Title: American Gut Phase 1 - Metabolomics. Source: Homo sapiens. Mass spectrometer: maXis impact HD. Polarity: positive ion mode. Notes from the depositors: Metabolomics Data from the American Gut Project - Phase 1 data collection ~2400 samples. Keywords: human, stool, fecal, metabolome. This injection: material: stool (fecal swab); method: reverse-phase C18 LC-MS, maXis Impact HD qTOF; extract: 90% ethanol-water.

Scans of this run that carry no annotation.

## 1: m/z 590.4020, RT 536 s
S (> 25 %): 590.4041. M (5–25 %): 154.0229; 181.1163; 186.1233; 190.9000; 215.1472; 244.1686; 273.1877; 284.8240; 309.3283; 310.3166; 311.3087; 352.2736; 361.1777; 383.2478; 389.2502; 504.3120; 585.5994; 587.3885; 587.5466; 588.5507; 588.8990.

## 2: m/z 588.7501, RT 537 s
S (> 25 %): 102.0653; 117.0903; 214.1516; 233.1853; 262.8271; 310.3124; 317.8589; 393.9763; 400.2719; 446.2775; 473.8619; 492.7210; 495.3166; 504.1832; 557.9978; 585.4551; 585.9706; 586.0488. M (5–25 %): 186.1214; 244.1684; 290.9204; 585.9106.

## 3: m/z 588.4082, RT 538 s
S (> 25 %): 81.0310; 154.0813; 157.1025; 160.0837; 209.0781; 227.0240; 228.8239; 244.1694; 267.1646; 267.1854; 273.1864; 302.1995; 309.0942; 384.7362; 531.2407; 545.8757; 562.3750; 564.3937; 581.9500; 585.4423; 586.0506; 586.8726.

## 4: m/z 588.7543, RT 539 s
S (> 25 %): 84.0530; 87.0441; 89.0600; 133.0830; 186.1321; 219.0938; 225.9335; 233.1747; 241.9347; 313.2009; 349.2603; 391.9819; 435.9925; 488.4310; 505.3405; 531.3452; 559.0308; 565.7209; 570.0699; 585.4644; 586.0527; 587.0461.

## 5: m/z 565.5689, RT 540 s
S (> 25 %): 117.0907; 281.2932; 282.2797; 309.3262; 310.3133; 311.3135; 563.3760; 565.5727. M (5–25 %): 108.0852; 115.0780; 175.0384; 175.1311; 204.1561; 233.1764; 247.8436; 281.7193; 283.2827; 284.2890; 284.8154; 285.2890; 327.3389; 562.3634.

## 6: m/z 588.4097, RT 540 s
S (> 25 %): 81.0307; 100.1199; 101.0599; 115.0783; 117.0876; 162.9076; 175.1351; 184.9689; 243.0488; 248.1730; 254.0440; 269.9400; 387.2326; 389.2470; 424.1942; 425.4451; 440.1375; 467.3392; 532.2492; 558.0059; 586.0468; 588.4132.

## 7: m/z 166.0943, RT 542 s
S (> 25 %): 124.0867. M (5–25 %): 84.0459; 125.0893; 149.0740. W (≤ 5 %): 80.8693; 83.0593; 124.0547; 124.1118; 142.9648; 148.0875.

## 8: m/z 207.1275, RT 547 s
S (> 25 %): 124.0887; 148.0865; 165.1146; 207.1249. M (5–25 %): 83.0634; 84.0433; 107.0597; 146.1003; 150.0635; 164.8497; 164.9590; 165.8671; 166.0942; 167.1074; 189.1109. W (≤ 5 %): 149.0867; 166.1183.

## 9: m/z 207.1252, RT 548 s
S (> 25 %): 148.0875; 165.1111; 207.1260. M (5–25 %): 124.0872; 125.0932; 146.0582; 149.0986; 150.0651; 163.0977; 164.0812; 166.0999; 189.0918. W (≤ 5 %): 119.0822; 125.0668; 137.0768; 151.0496; 164.1157.

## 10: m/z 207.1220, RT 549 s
S (> 25 %): 148.0875; 165.1167; 207.1230. M (5–25 %): 124.0832; 147.0946; 149.0690; 150.0697; 152.0051; 152.0856; 163.0512; 166.0950; 167.0984; 179.1563. W (≤ 5 %): 190.0973.

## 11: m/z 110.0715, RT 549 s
S (> 25 %): 110.0726. M (5–25 %): 99.5129.

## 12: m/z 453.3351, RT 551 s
S (> 25 %): 453.3306. M (5–25 %): 98.9835; 117.0787; 173.1539; 185.1580; 186.9977; 187.0416; 205.0535; 255.0527; 262.1333; 268.2988; 283.3081; 284.8061; 336.0612; 339.3169; 342.1363; 389.1761; 395.0244; 417.2594; 435.3594; 451.2199; 451.3874.

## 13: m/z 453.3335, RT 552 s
S (> 25 %): 187.0367; 453.3311. M (5–25 %): 98.9807; 169.1241; 188.0397; 270.0051; 283.1479; 284.8115; 451.2464. W (≤ 5 %): 148.1232; 154.1286; 178.1661; 216.9110; 248.9096; 276.1091; 285.8179; 291.2353; 309.1340; 311.2589; 334.2110; 374.1587; 450.4167.

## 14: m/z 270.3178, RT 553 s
S (> 25 %): 270.3139. M (5–25 %): 101.0714; 148.0842; 230.0663; 242.2523; 268.7680. W (≤ 5 %): 230.1357.

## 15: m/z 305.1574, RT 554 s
S (> 25 %): 305.1562. M (5–25 %): 103.0504; 113.0590; 213.2384. W (≤ 5 %): 150.9212; 177.0638; 179.0770; 269.1596; 280.8952; 303.3141.

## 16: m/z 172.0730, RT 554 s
S (> 25 %): 130.0608. M (5–25 %): 172.0726.

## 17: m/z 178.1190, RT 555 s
S (> 25 %): 118.0091; 119.0487; 122.0711; 134.0696; 136.0828; 137.0817; 139.1005; 150.1057.

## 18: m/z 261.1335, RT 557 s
S (> 25 %): 261.1315. W (≤ 5 %): 90.9773; 115.0748; 134.0974; 138.1033; 161.0327; 161.1274; 178.1107; 182.8327; 201.0807; 202.0836; 202.1090; 218.1040; 246.1279.

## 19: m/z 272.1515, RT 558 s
S (> 25 %): 270.3147; 272.1521. M (5–25 %): 85.1017; 147.0768; 162.0638; 170.0950; 183.2086; 198.0978; 230.1426; 255.0115; 270.2764.

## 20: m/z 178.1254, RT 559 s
S (> 25 %): 119.0519; 178.1216. M (5–25 %): 135.0904; 146.9146; 150.0648; 151.0894; 161.0550; 162.1033; 166.9848.

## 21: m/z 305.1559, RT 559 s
S (> 25 %): 305.1546. M (5–25 %): 80.9479; 97.0629; 125.0885; 175.0331; 192.0640; 200.8671; 204.0929; 213.2271; 225.1489; 260.1060; 263.1778; 270.9721; 303.1026; 303.1353. W (≤ 5 %): 288.2034.

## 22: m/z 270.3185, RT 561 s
S (> 25 %): 127.1455; 156.0145; 156.0651; 174.1016; 185.0855; 197.1035; 202.0935; 230.1416; 252.2233; 255.1188.

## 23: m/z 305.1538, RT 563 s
S (> 25 %): 305.1544. M (5–25 %): 80.9477; 91.0574; 121.0301; 138.9101; 159.1145; 170.0243; 190.9014; 212.2395; 213.2426; 216.1186; 218.0915; 243.8933; 245.1213; 294.9191; 303.1398. W (≤ 5 %): 247.1269; 262.1562; 270.9804.

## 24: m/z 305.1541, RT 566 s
S (> 25 %): 305.1584. M (5–25 %): 80.9472; 91.0560; 168.0345; 212.2454; 247.1296; 263.1309; 303.1401. W (≤ 5 %): 210.0905; 226.1398; 235.0820; 265.0916; 291.1338; 303.3087.

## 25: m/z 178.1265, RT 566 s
S (> 25 %): 119.0500. M (5–25 %): 79.0551; 91.0577; 124.0852; 132.0706; 135.0319; 138.0479; 150.1074; 160.9830.

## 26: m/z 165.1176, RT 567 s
S (> 25 %): 124.0875. M (5–25 %): 82.0651; 125.0840. W (≤ 5 %): 80.9466; 81.0429; 83.0578; 84.0445; 94.0642; 96.0782; 125.0715; 126.0764; 137.1128; 138.1105; 147.0946; 148.0850; 149.0711.

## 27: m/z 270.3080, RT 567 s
S (> 25 %): 80.9506; 101.0730; 109.0943; 144.0825; 148.0887; 149.0695; 152.0102; 156.0087; 157.0173; 177.1155; 185.1039; 188.8901; 189.0884; 196.1287; 209.1127; 215.1136; 216.1070; 237.1952; 243.1648; 253.1277.

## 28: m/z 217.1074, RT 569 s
S (> 25 %): 217.1057. M (5–25 %): 135.0667; 160.0382; 172.0532; 188.1157; 215.0873. W (≤ 5 %): 80.9519.

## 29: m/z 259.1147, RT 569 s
S (> 25 %): 90.9761; 125.1157; 259.1137. M (5–25 %): 190.1185; 200.0809; 201.1247; 215.0887; 216.1187; 232.1340; 240.2653; 242.1749; 243.0933.

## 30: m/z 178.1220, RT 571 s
S (> 25 %): 178.1238. M (5–25 %): 119.0505. W (≤ 5 %): 119.0946; 121.0966; 123.0859; 132.9993; 135.0314; 136.0824; 138.1002; 150.1026; 152.0804; 161.0492; 161.1128.

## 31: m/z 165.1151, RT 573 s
S (> 25 %): 124.0874; 165.1138. M (5–25 %): 83.0580; 84.0450; 125.0731; 148.0900. W (≤ 5 %): 82.0655; 123.0747; 123.0916; 141.0869; 147.0811; 147.9304.

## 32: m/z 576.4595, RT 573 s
S (> 25 %): 576.4638. M (5–25 %): 87.0419; 90.9750; 141.9597; 237.0650; 239.0325; 268.8275; 316.2234; 414.8189; 459.9544; 498.1096; 515.1878; 519.4543; 527.3635; 557.4941; 565.2292; 572.8884; 573.3713; 573.3948; 573.5017; 574.3816; 574.5084.

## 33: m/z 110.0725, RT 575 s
S (> 25 %): 110.0706. M (5–25 %): 108.5165.

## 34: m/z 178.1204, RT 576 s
S (> 25 %): 119.0479; 178.1226. M (5–25 %): 91.0541; 99.0339; 106.0610; 128.0449; 138.1076; 153.9443. W (≤ 5 %): 151.0986.

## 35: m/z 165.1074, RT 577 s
S (> 25 %): 124.0876. M (5–25 %): 83.0591; 84.0617; 125.0745; 148.0870. W (≤ 5 %): 81.0316; 84.0395; 85.0505; 96.1220; 100.0801; 107.0479; 110.0644; 123.0947; 147.0917.

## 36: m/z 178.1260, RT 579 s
S (> 25 %): 91.0545; 178.1228. M (5–25 %): 119.0494; 136.0857; 137.0695; 137.0929; 160.1106; 161.0721. W (≤ 5 %): 139.0848.

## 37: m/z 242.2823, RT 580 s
S (> 25 %): 242.2848. M (5–25 %): 85.1005. W (≤ 5 %): 130.9709; 145.0698; 175.0372; 196.1219.

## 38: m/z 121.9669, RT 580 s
S (> 25 %): 105.0721.

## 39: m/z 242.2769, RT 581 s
S (> 25 %): 85.0982; 156.1061; 158.0809; 160.0862; 170.0869; 173.0686; 197.0914; 198.9464; 199.2270; 240.2346.

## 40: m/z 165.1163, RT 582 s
S (> 25 %): 124.0882; 165.1137. M (5–25 %): 83.0622; 84.0474; 123.0875; 125.0698; 125.0906; 126.1468; 149.0755. W (≤ 5 %): 122.0745; 124.0493; 126.0408; 148.0887.

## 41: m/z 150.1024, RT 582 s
S (> 25 %): 150.1007. M (5–25 %): 91.0566; 109.0821; 110.0848; 119.0575; 133.0464; 135.0523; 135.0755; 148.1355.

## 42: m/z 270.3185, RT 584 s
S (> 25 %): 270.3172. W (≤ 5 %): 132.0034; 147.0098; 152.0045; 164.0731; 185.1100; 185.8921; 217.0050; 224.0932; 226.1085; 252.1278; 268.2462.

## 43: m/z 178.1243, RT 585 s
S (> 25 %): 178.1228. M (5–25 %): 119.0470. W (≤ 5 %): 91.0539; 120.0508; 121.0363; 161.1051; 162.0706.

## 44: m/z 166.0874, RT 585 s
S (> 25 %): 124.0872. M (5–25 %): 125.0857; 148.0859. W (≤ 5 %): 81.0443; 122.0678; 123.9113.

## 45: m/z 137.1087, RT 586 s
S (> 25 %): 137.1077. M (5–25 %): 83.0615; 118.0656; 120.0788; 121.0777.

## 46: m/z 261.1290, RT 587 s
S (> 25 %): 261.1306. M (5–25 %): 259.1149. W (≤ 5 %): 90.9746; 91.9781; 122.0590; 135.0041; 160.0715; 219.1194; 220.0763.

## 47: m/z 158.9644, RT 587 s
S (> 25 %): 90.9773. M (5–25 %): 91.9822.

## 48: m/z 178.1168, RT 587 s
S (> 25 %): 91.0566; 119.0502; 135.0646; 161.1104; 162.1027. M (5–25 %): 94.0634; 135.0934; 137.0735.

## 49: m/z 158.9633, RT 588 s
S (> 25 %): 90.9762. M (5–25 %): 99.0637; 116.0829. W (≤ 5 %): 158.9645.

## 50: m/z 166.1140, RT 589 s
S (> 25 %): 124.0870. M (5–25 %): 83.0607; 84.0433; 125.0836; 148.0882.

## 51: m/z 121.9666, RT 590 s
S (> 25 %): 80.0505; 109.0534; 121.9662.

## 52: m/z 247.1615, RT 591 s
S (> 25 %): 124.0876. M (5–25 %): 80.9484; 125.0879; 189.1199. W (≤ 5 %): 83.0621; 87.9760; 107.0619; 124.0382; 136.0857; 179.0939; 190.0249; 190.1258; 205.0736; 206.1191; 207.1358; 231.1514.

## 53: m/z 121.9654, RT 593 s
S (> 25 %): 86.3709; 121.9650.

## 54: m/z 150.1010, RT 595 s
S (> 25 %): 150.1025. M (5–25 %): 80.9469; 122.0817; 133.0765.

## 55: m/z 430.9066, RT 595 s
S (> 25 %): 226.9524; 428.3027; 429.2821; 429.3196. M (5–25 %): 87.9765; 90.9758; 99.0790; 158.9659; 166.8628; 175.0221; 184.8876; 190.0221; 239.9859; 246.1781; 253.0488; 259.0305; 362.9405; 387.0439; 387.2422; 427.5213; 428.1792; 429.2367.

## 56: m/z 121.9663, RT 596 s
S (> 25 %): 83.0598; 108.0690; 121.9690. M (5–25 %): 104.0443.

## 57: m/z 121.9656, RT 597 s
S (> 25 %): 94.0660; 121.9670. M (5–25 %): 80.9463; 83.0578; 105.0405.

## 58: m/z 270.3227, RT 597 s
S (> 25 %): 82.9446; 83.0586; 96.8790; 124.0844; 132.9851; 134.0272; 148.0864; 149.0706; 188.1075; 211.0332; 211.0497; 230.1349. M (5–25 %): 190.8981; 203.0589; 227.2566.

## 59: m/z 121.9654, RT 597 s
S (> 25 %): 121.9656. M (5–25 %): 107.0567.

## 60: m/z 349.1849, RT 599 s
S (> 25 %): 349.1842. M (5–25 %): 87.9759; 132.9878; 134.0982; 159.0925; 217.1038; 251.1174; 271.1642; 282.0067; 288.1511; 331.1938; 332.9819; 347.1753. W (≤ 5 %): 190.8987; 227.1892; 293.1691; 332.1993.

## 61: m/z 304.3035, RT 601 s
S (> 25 %): 91.0560; 151.0140; 168.0342; 170.0323; 190.0176; 212.2360; 263.1553. M (5–25 %): 104.0067; 158.9633; 167.0937; 174.0901; 190.9003; 191.0073; 300.8220.

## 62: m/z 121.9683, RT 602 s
S (> 25 %): 121.9671. M (5–25 %): 83.0612.

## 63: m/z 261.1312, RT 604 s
S (> 25 %): 261.1310. W (≤ 5 %): 90.9786; 123.9412; 126.0310; 134.0583; 151.0832; 158.0752; 158.9639; 159.0794; 218.1086; 259.1565.
